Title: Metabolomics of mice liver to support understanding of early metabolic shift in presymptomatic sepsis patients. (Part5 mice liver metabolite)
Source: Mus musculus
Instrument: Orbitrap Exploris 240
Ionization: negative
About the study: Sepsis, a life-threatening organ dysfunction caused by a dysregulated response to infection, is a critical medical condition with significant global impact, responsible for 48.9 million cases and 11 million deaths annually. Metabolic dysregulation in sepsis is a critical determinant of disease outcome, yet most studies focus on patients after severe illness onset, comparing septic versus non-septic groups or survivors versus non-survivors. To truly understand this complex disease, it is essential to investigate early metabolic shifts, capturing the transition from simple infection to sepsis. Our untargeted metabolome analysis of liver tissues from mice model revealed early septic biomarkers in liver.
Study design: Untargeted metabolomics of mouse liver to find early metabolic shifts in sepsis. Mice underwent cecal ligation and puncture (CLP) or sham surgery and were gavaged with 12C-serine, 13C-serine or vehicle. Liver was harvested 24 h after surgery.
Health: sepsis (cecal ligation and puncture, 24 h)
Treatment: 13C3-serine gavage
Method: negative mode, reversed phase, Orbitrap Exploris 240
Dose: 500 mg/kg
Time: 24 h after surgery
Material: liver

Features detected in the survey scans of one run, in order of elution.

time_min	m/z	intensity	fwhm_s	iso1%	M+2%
4.12	179.936	1.7e5	137	-	-
4.12	656.715	1.4e5	9	25	10
4.12	611.718	4.1e4	7	28	-
4.13	307.856	1.7e5	142	-	-
4.13	511.793	1.5e5	106	27	-
4.13	465.787	1.2e5	106	-	-
4.13	455.758	3.6e4	92	-	-
4.15	163.941	2.3e5	135	-	-
4.15	123.902	2.0e5	16	-	-
4.15	133.907	1.3e5	29	-	-
4.15	248.904	1.2e5	23	-	-
4.15	303.913	1.2e5	9	-	-
4.15	220.909	7.6e4	9	-	-
4.15	125.899	6.4e4	135	-	-
4.15	117.936	4.3e4	84	-	-
4.16	101.941	2.0e5	103	-	-
4.16	233.931	1.9e5	140	7	-
4.16	158.908	9.7e4	8	-	-
4.16	122.894	6.1e4	127	-	-
4.16	203.889	5.8e4	8	-	-
4.17	348.859	2.0e5	100	-	-
4.17	166.051	4.1e4	13	-	-
4.17	175.942	3.5e4	14	-	-
4.18	428.086	1.9e5	3	23	-
4.18	304.869	1.9e5	124	-	-
4.18	596.882	1.5e5	6	32	11
4.18	350.070	1.2e5	3	-	-
4.18	284.025	1.2e5	3	-	-
4.18	254.952	1.1e5	5	-	-
4.18	266.978	1.1e5	5	-	-
4.18	491.194	1.0e5	3	-	-
4.18	332.968	9.6e4	5	31	31
4.18	103.920	6.7e4	21	-	-
4.18	292.000	6.2e4	5	-	-
4.18	146.931	5.9e4	25	-	-
4.18	256.948	5.7e4	4	-	-
4.18	290.929	4.4e4	5	-	-
4.18	87.925	4.4e4	45	-	-
4.18	159.894	4.3e4	32	-	-
4.18	267.986	4.3e4	3	-	-
4.18	306.081	4.2e4	3	-	-
4.18	538.876	4.1e4	6	-	-
4.18	106.944	4.1e4	17	-	-
4.18	377.089	3.9e4	3	-	-
4.18	185.947	3.9e4	11	-	-
4.18	159.869	3.7e4	6	-	-
4.18	464.063	3.5e4	3	-	-
4.19	321.015	2.3e5	3	9	-
4.19	433.948	2.3e5	5	22	-
4.19	389.003	1.6e5	5	13	-
4.19	220.991	1.6e5	3	-	-
4.19	265.989	1.5e5	4	-	-
4.19	273.014	1.2e5	4	-	-
4.19	213.918	9.4e4	6	-	-
4.19	287.987	9.3e4	5	-	-
4.19	128.878	9.0e4	6	-	-
4.19	392.945	8.5e4	5	20	-
4.19	358.103	8.2e4	3	-	-
4.19	421.948	6.0e4	5	-	-
4.19	681.971	5.9e4	3	33	-
4.19	387.943	5.0e4	5	-	-
4.19	299.007	5.0e4	5	-	-
4.19	222.988	5.0e4	3	-	-
4.19	550.876	4.7e4	4	36	-
4.19	292.926	4.4e4	6	-	-
4.19	89.941	4.3e4	4	-	-
4.19	255.960	3.8e4	3	-	-
4.19	96.970	3.7e4	72	-	-
4.19	317.021	3.5e4	4	-	-
4.21	143.935	1.6e5	24	-	-
4.21	157.872	1.3e5	19	-	-
4.21	349.868	9.0e4	7	18	-
4.21	153.900	4.1e4	6	-	-
4.21	423.948	3.8e4	6	-	-
4.21	207.919	3.6e4	6	-	-
4.22	162.893	6.1e4	52	-	-
4.23	102.934	8.3e4	72	-	-
4.23	160.893	4.9e4	26	-	-
4.23	156.895	3.5e4	31	-	-
4.23	168.836	3.5e4	8	-	-
4.25	217.119	2.0e5	3	13	-
4.26	234.928	5.9e4	6	-	-
4.27	239.903	1.5e5	95	-	-
4.27	274.973	8.5e4	3	-	-
4.27	380.886	8.2e4	3	-	-
4.27	234.956	7.4e4	3	-	-
4.27	279.954	7.4e4	3	-	-
4.27	130.051	6.5e4	3	-	-
4.27	285.909	4.3e4	18	-	-
4.27	302.944	4.3e4	3	-	-
4.27	325.959	3.5e4	3	-	-
4.29	257.914	9.2e4	18	-	-
4.29	231.871	8.8e4	18	-	-
4.29	264.945	6.7e4	3	-	-
4.30	286.189	4.9e4	3	-	-
4.30	378.098	4.4e4	3	-	-
4.31	117.019	8.8e4	4	-	-
4.31	241.884	4.5e4	4	-	-
4.32	253.965	4.1e4	13	-	-
4.32	285.853	3.6e4	12	-	-
4.33	656.715	8.4e4	6	-	-
4.36	163.847	1.7e5	6	-	-
4.36	209.834	1.7e5	6	-	-
4.36	161.850	1.7e5	7	-	-
4.36	293.885	1.2e5	8	-	-
4.36	213.873	9.5e4	7	-	-
4.36	283.856	7.8e4	6	-	-
4.36	197.808	7.7e4	13	-	-
4.36	228.846	7.4e4	7	-	-
4.36	165.844	6.8e4	6	-	-
4.36	195.811	6.5e4	11	-	-
4.36	242.888	6.5e4	7	26	39
4.36	240.872	5.8e4	8	-	-
4.36	295.882	4.0e4	8	-	-
4.36	230.843	4.0e4	7	-	-
4.36	157.863	3.9e4	7	-	-
4.36	259.816	3.5e4	9	-	-
4.36	203.844	3.4e4	4	-	-
4.37	137.036	5.2e4	4	-	-
4.39	262.087	4.9e4	3	-	-
4.39	168.836	4.2e4	11	-	-
4.41	324.989	1.5e5	4	-	-
4.41	180.067	1.3e5	4	-	-
4.41	325.997	1.0e5	4	-	-
4.41	350.937	6.3e4	4	-	-
4.41	341.985	4.1e4	3	-	-
4.41	362.042	3.9e4	3	-	-
4.41	352.933	3.6e4	4	-	-
4.41	352.013	3.6e4	3	-	-
4.41	343.981	3.4e4	3	-	-
4.42	425.922	4.0e4	3	-	-
4.43	126.881	1.7e5	9	-	-
4.43	170.871	1.5e5	12	-	-
4.43	172.868	1.0e5	12	-	-
4.43	336.168	6.4e4	2	-	-
4.43	149.887	4.3e4	12	-	-
4.43	172.830	3.9e4	11	-	-
4.44	286.188	1.7e5	3	-	-
4.44	128.878	1.0e5	8	-	-
4.44	187.861	8.5e4	12	-	-
4.44	183.848	6.9e4	13	-	-
4.44	189.858	6.4e4	10	-	-
4.44	248.887	6.2e4	9	-	-
4.45	221.842	1.3e5	17	-	-
4.45	205.065	4.7e4	3	-	-
4.45	207.919	3.6e4	12	-	-
4.46	219.845	1.9e5	17	-	-
4.46	157.872	1.6e5	11	-	-
4.46	219.081	1.5e5	3	-	-
4.46	136.863	1.2e5	11	-	-
4.46	326.830	1.1e5	11	14	41
4.46	164.836	8.4e4	9	-	-
4.46	211.918	7.7e4	8	-	-
4.46	494.790	7.6e4	13	-	-
4.46	133.907	7.2e4	6	-	-
4.46	170.833	6.6e4	11	-	-
4.46	159.869	4.4e4	11	-	-
4.46	240.855	4.3e4	8	-	-
4.46	212.882	3.7e4	11	-	-
4.46	141.868	3.6e4	6	-	-
4.47	229.874	2.3e5	18	-	-
4.47	180.900	2.0e5	13	-	-
4.47	136.910	1.6e5	13	-	-
4.47	182.897	6.7e4	13	-	-
4.47	197.890	6.0e4	8	-	-
4.47	238.858	5.9e4	8	-	-
4.47	153.900	5.4e4	8	-	-
4.47	308.161	5.4e4	3	-	-
4.47	210.885	5.1e4	9	-	-
4.47	482.790	5.1e4	6	28	64
4.47	185.845	4.9e4	13	-	-
4.47	98.907	3.8e4	11	-	-
4.47	297.827	3.7e4	13	-	-
4.47	92.920	3.6e4	11	-	-
4.47	556.720	3.5e4	5	-	-
4.47	199.805	3.4e4	13	-	-
4.47	185.884	3.4e4	18	-	-
4.49	308.864	4.3e4	12	-	-
4.51	232.931	2.1e5	3	12	-
4.51	188.941	1.7e5	3	17	-
4.51	664.057	1.4e5	3	-	-
4.51	633.127	1.4e5	3	36	-
4.51	229.937	1.0e5	3	-	-
4.51	111.009	9.4e4	3	-	-
4.51	175.942	9.0e4	3	-	-
4.51	143.952	8.6e4	3	-	-
4.51	764.989	7.4e4	3	61	69
4.51	185.947	7.3e4	3	-	-
4.51	157.931	6.9e4	3	-	-
4.51	186.934	5.4e4	4	-	-
4.51	211.109	4.6e4	18	-	-
4.51	635.134	4.6e4	2	42	-
4.51	663.068	4.6e4	2	-	-
4.51	687.045	4.1e4	3	-	-
4.52	103.040	1.6e5	4	-	-
4.52	343.995	1.4e5	4	13	-
4.52	299.919	6.1e4	3	-	-
4.52	189.940	4.3e4	3	-	-
4.53	369.099	2.1e5	3	-	-
4.53	247.962	1.3e5	4	-	-
